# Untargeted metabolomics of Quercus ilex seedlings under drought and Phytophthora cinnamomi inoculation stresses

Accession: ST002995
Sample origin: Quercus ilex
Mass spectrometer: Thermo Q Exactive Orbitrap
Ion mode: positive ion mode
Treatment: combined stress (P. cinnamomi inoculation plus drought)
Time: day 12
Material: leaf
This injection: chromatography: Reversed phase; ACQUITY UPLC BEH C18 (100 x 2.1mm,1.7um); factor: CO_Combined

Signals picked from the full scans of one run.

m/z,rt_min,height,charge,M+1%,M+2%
424.2167,5.80,1.3e6,-,-,-
169.1219,5.81,1.1e7,1,10,-
355.1720,5.81,8.2e6,1,17,3
561.1568,5.82,2.4e6,1,31,-
343.1356,5.83,2.7e6,1,15,-
81.0696,5.83,1.3e6,-,-,-
137.1322,5.83,5.4e6,1,11,-
155.1427,5.83,2.9e6,1,11,-
404.2270,5.83,1.2e6,1,22,-
449.1772,5.84,1.1e7,1,22,4
517.2245,5.84,1.4e6,1,24,-
444.2218,5.84,1.3e6,1,27,-
459.1040,5.84,1.6e6,1,24,-
447.2214,5.84,1.3e6,1,21,-
415.1953,5.85,5.8e6,1,23,-
593.1641,5.85,5.6e6,1,33,9
433.2059,5.85,5.4e6,1,21,-
437.1222,5.85,5.3e6,1,25,-
468.2430,5.85,4.9e6,1,22,-
579.2189,5.85,3.3e6,1,32,-
245.0853,5.85,3.0e6,2,21,-
397.1848,5.85,2.9e6,1,23,-
321.1302,5.85,1.8e6,1,21,-
263.1248,5.85,1.3e6,-,-,-
409.1825,5.86,7.9e6,1,22,-
353.1564,5.86,5.0e6,1,18,-
249.1116,5.86,3.7e6,1,14,-
547.2348,5.86,2.6e6,1,27,-
489.2300,5.86,1.7e6,1,22,-
317.1014,5.86,1.4e6,-,-,-
185.1144,5.86,1.2e7,1,9,-
163.1325,5.86,3.6e6,1,9,-
133.1009,5.86,3.6e6,1,10,-
432.1643,5.86,3.4e6,1,30,-
238.1408,5.86,2.1e6,-,-,-
492.2064,5.86,1.4e6,1,22,-
481.1672,5.86,1.3e6,1,22,-
227.1636,5.87,9.1e6,1,13,-
406.2427,5.87,3.2e6,1,22,-
493.1670,5.87,2.7e6,1,28,-
173.1321,5.87,2.0e6,1,14,-
471.0887,5.87,1.8e6,1,25,-
216.1590,5.88,5.7e6,1,11,-
449.1068,5.88,2.6e6,1,26,-
233.0779,5.88,1.4e6,-,-,-
591.2610,5.88,5.8e6,1,29,7
114.0910,5.88,2.5e6,-,-,-
611.4842,5.89,4.4e6,1,39,9
583.4531,5.89,4.3e6,1,32,-
569.2794,5.89,2.8e6,1,29,-
294.7079,5.89,2.3e6,2,29,-
302.6903,5.89,6.9e6,2,34,-
653.1098,5.89,4.7e6,1,33,8
211.0960,5.89,1.8e6,1,16,-
153.1270,5.90,8.8e6,1,11,-
109.1009,5.90,5.7e6,1,9,-
396.3088,5.90,1.4e6,2,55,-
219.1011,5.91,3.4e6,1,14,-
435.2216,5.91,3.2e6,1,22,-
369.1900,5.91,1.5e6,1,22,-
539.2685,5.91,1.4e6,1,26,-
461.8557,5.92,2.1e6,2,52,-
233.1167,5.92,1.9e6,1,17,-
163.1113,5.92,1.7e6,-,-,-
453.1724,5.92,1.6e6,1,26,-
283.1534,5.92,1.4e6,-,-,-
457.2034,5.92,5.8e6,1,23,-
561.2507,5.92,4.9e6,1,30,5
409.0909,5.92,1.9e6,1,26,-
462.1748,5.92,1.8e6,1,25,-
289.1640,5.92,1.8e6,1,16,-
401.1580,5.92,1.7e6,1,22,-
350.2166,5.93,9.0e6,1,17,-
129.0543,5.93,2.9e6,1,9,-
238.0487,5.93,2.2e6,2,24,-
523.2162,5.93,2.0e6,1,29,-
472.8468,5.93,1.8e6,2,51,-
391.1729,5.93,1.3e6,-,-,-
459.1252,5.93,7.0e6,1,22,5
449.0704,5.93,2.9e6,1,23,-
107.0487,5.93,2.4e6,-,-,-
627.2400,5.94,4.2e6,1,33,8
207.1015,5.94,2.2e6,1,15,-
378.2478,5.94,2.0e6,1,19,-
523.1776,5.94,1.5e6,1,27,-
321.1302,5.94,9.4e6,1,16,-
408.1643,5.94,5.1e6,1,23,-
299.1484,5.94,3.8e6,1,15,-
149.0958,5.94,2.9e6,-,-,-
413.1198,5.95,6.8e6,1,22,-
391.1379,5.95,4.9e6,1,23,-
451.1565,5.95,9.1e6,1,23,-
137.0958,5.95,8.0e6,-,-,-
421.1460,5.95,3.5e6,1,21,-
607.1797,5.95,1.4e6,-,-,-
293.1014,5.96,1.8e6,-,-,-
543.1486,5.96,1.6e6,1,32,-
725.3706,5.96,1.4e6,1,34,-
95.0853,5.96,1.3e6,-,-,-
531.2401,5.96,1.3e6,1,22,-
